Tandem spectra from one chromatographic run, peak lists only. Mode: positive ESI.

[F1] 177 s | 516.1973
148.0746 5
295.1092 12
313.1184 100
314.1203 21
339.0986 18
454.1942 4

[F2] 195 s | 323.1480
81.0727 5
124.0753 14
131.0478 4
136.0757 35
146.0591 6
164.0710 100
165.0745 8
166.0830 5
182.0822 13
183.1128 6
187.1118 4
192.0640 12
235.1284 4
247.1030 8
265.1074 5
283.1213 5
301.1351 8
321.1329 4
321.1651 5
321.2169 8
323.1467 7

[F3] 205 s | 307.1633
105.0687 5
123.0599 7
136.0772 43
138.0917 38
139.0938 5
152.0707 10
157.1028 6
164.0701 100
173.0986 7
181.1168 6
186.1286 6
187.1369 8
188.1479 9
227.0393 6
251.1288 5
288.1971 10

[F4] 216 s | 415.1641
209.0499 14
227.0588 53
228.0650 4
245.0691 100
246.0713 11
263.0796 83
264.0836 7
415.1582 5

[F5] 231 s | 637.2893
261.1249 7
271.1448 5
287.1310 4
305.1494 5
343.1658 53
344.1732 100
345.1786 20
468.2147 5
469.2156 5
469.2564 25
470.2646 7
512.2384 9
513.2419 9

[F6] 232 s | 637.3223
140.0723 8
148.0737 6
245.1271 7
261.1253 5
285.1243 5
287.1394 52
288.1400 17
289.1526 5
303.1342 8
305.1499 62
306.1546 9
321.1452 5
327.1333 4
343.1648 24
344.1731 100
345.1766 24
450.1979 4
468.2151 8
469.2581 20
470.2617 8
512.2385 16
513.2355 5
619.2675 4
637.3229 41

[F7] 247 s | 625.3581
468.2491 6
477.9906 5
540.0050 12
558.0179 4
593.3328 5
622.0291 100
623.0319 23

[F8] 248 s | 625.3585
477.9898 5
540.0066 12
558.0186 4
622.0289 100
623.0311 24

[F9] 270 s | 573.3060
140.0746 6
148.0766 7
166.0499 6
181.0822 4
227.1556 6
239.1553 7
241.1691 13
243.1867 20
244.1895 4
255.1853 100
256.1902 18
287.1371 15
289.1555 10
313.1165 5
389.2424 13
390.2453 7
434.2043 9
494.3997 12
512.4100 8
555.2969 32
556.2947 10
571.3437 6
573.3053 28

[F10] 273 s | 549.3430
93.0690 5
123.0421 8
137.0579 7
193.0847 5
229.0806 6
237.1092 6
299.1754 44
300.1825 100
301.0726 5
301.1884 25
307.1522 6
317.6775 5
341.1584 7
379.1677 6
424.2565 17
425.2649 25
426.2780 15
547.3312 15
549.3429 40

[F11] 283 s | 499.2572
181.0834 4
251.0954 8
267.1234 5
269.1044 46
287.1175 68
288.1205 10
305.1272 100
306.1335 13
323.1384 13
497.2745 4
499.2595 15

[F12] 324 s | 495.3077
95.0834 4
109.0987 5
121.0613 4
123.0433 6
123.0795 5
137.0961 6
149.0967 5
153.0894 4
179.0719 4
189.1669 4
193.0829 4
237.1133 4
259.0791 4
309.1303 4
493.2314 5
493.3010 4
495.3088 100

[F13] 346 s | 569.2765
121.0631 3
123.0420 6
137.0552 5
163.1126 3
183.0632 2
193.0827 2
197.0782 2
209.0766 3
249.1092 3
251.1236 2
252.1309 2
255.1541 3
256.1309 2
265.1068 2
267.1222 2
295.1591 3
326.1217 3
467.2362 2
485.2657 5
495.2488 3
523.2292 3
524.2395 3
525.2235 2
533.2899 3
567.1323 2
567.2631 5
567.3526 3
569.2757 100

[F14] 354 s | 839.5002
255.1224 2
291.1169 3
293.1378 2
311.1472 3
399.2018 3
839.5006 100

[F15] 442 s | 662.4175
222.1099 7
277.1524 2
335.1964 2
363.1942 2
377.2064 2
430.2707 2
435.2440 2
462.2599 9
463.2616 2
476.2744 13
477.2756 5
478.2784 2
534.3168 5
535.3228 2
543.3489 2
548.3317 6
589.3583 42
590.3607 11
591.3651 4
633.4189 2
662.4174 100

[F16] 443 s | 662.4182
222.1102 7
263.1349 2
277.1523 3
335.1932 3
349.2084 3
363.1855 2
377.2020 3
435.2457 2
462.2567 9
463.2553 3
476.2741 17
477.2763 4
534.3161 6
543.3539 2
548.3328 6
589.3564 41
590.3615 15
591.3638 3
633.4233 2
662.4182 100

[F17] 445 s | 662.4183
222.1101 8
263.1373 3
277.1508 3
335.1948 3
349.2112 3
377.2037 4
430.2690 2
435.2471 3
462.2580 8
463.2605 2
476.2737 17
477.2756 6
534.3149 4
543.3500 2
548.3298 7
589.3582 49
590.3608 14
591.3643 3
605.3499 3
662.4180 100

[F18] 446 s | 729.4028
123.0411 4
389.2043 22
390.2116 6
488.2704 36
489.2771 6
520.3376 10
589.3547 7
611.3483 10
661.4169 100
662.4203 27
663.4318 6
683.3992 28
684.3950 10
685.3943 4
729.3954 4

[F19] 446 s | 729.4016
137.0573 4
181.0848 7
197.0778 6
225.0730 5
299.1319 5
369.1633 5
371.1931 5
388.2108 6
389.2037 31
390.2016 7
462.2654 4
488.2701 44
489.2703 4
520.3401 8
589.3375 4
611.3403 13
628.3348 5
661.4137 100
662.4171 29
663.4205 17
683.3990 15
684.3998 17

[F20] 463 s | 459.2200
123.0413 15
137.0558 11
179.0697 6
181.0816 6
194.0925 5
197.0796 14
223.0960 4
237.1077 5
255.1193 5
269.1353 4
457.3495 100

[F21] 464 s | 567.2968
123.0397 5
135.1188 6
137.0589 7
181.0848 5
191.0289 5
235.1361 6
237.1105 7
249.1099 10
251.1236 6
253.1061 6
279.1557 5
323.1380 5
325.1603 5
405.0579 6
449.2388 9
507.2363 5
522.2668 25
523.2734 8
535.2685 15
536.2573 7
565.2847 34
567.2979 100

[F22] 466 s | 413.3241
97.0647 9
109.1032 5
119.0866 7
121.0597 5
123.0438 12
150.0592 5
209.0778 13
223.0936 7
267.1192 8
413.3251 100

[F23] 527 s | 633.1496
123.0427 7
137.0576 7
177.0935 3
191.0610 4
195.0971 6
196.1050 3
197.0780 9
209.0854 5
213.1050 4
223.0700 3
235.1292 4
237.1083 8
253.1033 3
255.1208 3
269.1408 5
283.1198 6
297.1267 4
311.1482 5
313.1568 5
325.1654 3
329.1584 17
329.2365 4
357.0690 4
371.1664 3
383.1624 5
387.2023 4
445.2317 3
633.1521 100

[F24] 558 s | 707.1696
123.0417 8
137.0572 10
163.0743 4
193.0819 3
195.0999 5
197.0784 4
209.0797 5
216.9212 4
223.1336 3
237.1096 11
255.1200 5
269.1383 4
307.1547 3
309.1326 3
309.1637 4
313.1595 4
319.1499 3
327.1766 4
329.1570 6
341.1599 3
353.1982 3
367.1604 3
369.1877 3
387.1991 4
403.1923 3
425.2149 3
705.3741 5
707.1700 100

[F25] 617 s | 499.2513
121.0632 18
123.0409 100
137.0565 45
163.0716 20
165.0511 27
177.0882 19
179.0693 34
179.1046 27
181.0831 86
183.0608 22
193.0842 24
195.0992 45
197.0786 52
209.0766 20
211.0928 19
223.0923 31
235.1301 44
237.1099 81
251.1245 35
253.1034 19
255.1217 48
267.1187 31
295.1535 39
309.1673 33
325.1634 22
369.1873 28
497.2703 30
499.2559 31

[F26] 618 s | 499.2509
121.0613 25
123.0423 100
137.0589 34
158.9637 26
177.0887 34
179.0676 42
179.1046 30
181.0839 73
183.0633 21
193.0835 21
195.0986 58
197.0770 33
209.0798 52
223.0948 29
235.1305 31
237.1091 81
239.1238 20
251.1237 29
255.1185 53
267.1214 26
293.1718 25
295.1520 48
309.1677 31
311.1449 26
325.1595 20
369.1820 23
497.2686 38
499.2515 21

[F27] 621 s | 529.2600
123.0408 100
137.0585 54
158.9648 15
179.0683 30
181.0829 43
183.0635 15
193.0829 20
195.0995 20
197.0796 36
207.0982 17
209.0780 46
211.0931 25
221.1117 16
223.0929 24
226.9528 18
237.1102 39
251.0906 17
251.1219 16
253.1401 16
255.1199 38
267.1193 24
269.1420 14
279.1207 21
295.1507 22
311.1466 32
325.1588 18
527.2727 25
529.2617 19

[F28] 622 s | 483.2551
121.0626 24
123.0410 68
137.0573 48
177.0877 16
179.0690 29
179.1044 21
181.0842 58
193.0827 32
195.0997 65
197.0790 21
209.0791 34
209.1144 18
223.0949 25
235.0956 14
235.1287 25
237.1076 100
251.1261 28
253.1416 16
255.1206 25
279.1570 16
293.1389 27
293.1725 20
295.1523 56
297.1310 14
311.1480 28
351.1765 28
353.1923 29
481.2476 22

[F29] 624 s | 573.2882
123.0417 100
137.0571 35
179.0692 24
181.0822 47
183.0641 18
195.0980 47
197.0795 48
209.0793 32
211.0924 21
221.1154 25
223.0948 22
235.1303 25
237.1091 39
239.0875 18
239.1244 17
251.1250 20
253.1399 21
255.1172 38
267.1206 33
269.1337 19
271.1186 17
295.1529 30
311.1466 30
325.1668 19
329.1576 42
383.2051 17
571.2999 23
573.2884 27

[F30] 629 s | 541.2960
123.0422 81
137.0584 30
158.9653 16
163.0745 16
165.0541 20
177.0891 17
179.0677 31
179.1033 22
181.0830 100
193.0852 30
195.0988 52
197.0808 20
209.0790 27
211.0937 25
221.1161 17
223.0947 29
235.1312 35
237.1089 58
239.1270 17
251.1260 28
255.1211 22
267.1171 17
293.1383 25
295.1516 41
309.1693 24
351.1781 16
539.2877 17
541.2960 28

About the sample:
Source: Ceratotherium simum simum
Acquired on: maXis
Study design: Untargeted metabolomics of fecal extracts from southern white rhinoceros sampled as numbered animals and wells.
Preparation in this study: Fecal extracts from a standard methanol extraction; C18 reversed-phase UHPLC with positive-mode LC-MS/MS on a Bruker maXis Impact.
Run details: extract: methanol; material: feces; method: C18 RP-UHPLC, positive mode, Bruker maXis Impact
Project: SD Zoo - TheWilds - Maxis
